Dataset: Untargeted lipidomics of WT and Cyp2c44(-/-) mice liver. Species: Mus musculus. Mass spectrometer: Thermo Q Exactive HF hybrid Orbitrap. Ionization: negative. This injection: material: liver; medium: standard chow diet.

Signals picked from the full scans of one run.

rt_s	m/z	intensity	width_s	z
563	860.1581	4.5e5	5	-
563	215.1742	4.4e5	6	-
563	728.6416	2.4e5	7	-
563	860.8188	2.2e5	10	-
563	650.6112	1.7e5	5	-
563	986.7583	9.7e4	7	-
564	831.8197	4.3e5	7	1
564	1054.7836	3.4e5	5	1
564	736.6465	1.1e5	5	-
564	216.0132	1.0e5	17	-
564	299.1142	7.5e4	20	-
565	684.5894	9.9e5	5	1
565	709.6094	7.0e5	5	-
565	887.8439	5.6e5	7	1
565	887.5577	1.2e5	16	-
565	285.1348	9.6e4	21	-
566	1291.2215	7.0e5	3	-
566	1469.9505	6.7e5	6	1
566	300.9614	5.3e5	4	-
566	670.5809	3.0e5	5	-
566	1495.3125	2.4e5	7	1
566	300.9704	1.3e5	8	-
566	724.6458	8.3e4	10	-
567	1004.7704	1.0e6	4	1
567	805.7637	7.6e5	8	1
567	1419.9359	6.5e5	4	1
567	1030.7860	6.4e5	6	1
567	757.7446	4.1e5	6	-
567	722.9732	2.9e5	3	-
567	931.8660	2.1e5	7	1
567	843.8190	1.6e5	8	1
567	973.9157	1.6e5	7	-
567	971.8970	1.1e5	10	-
568	803.7871	1.0e6	5	1
568	916.7023	7.8e5	5	1
568	745.7453	5.5e5	7	1
568	786.6385	5.1e5	3	-
568	885.5500	4.5e5	8	-
568	1521.9821	4.3e5	5	-
568	784.6234	3.6e5	3	-
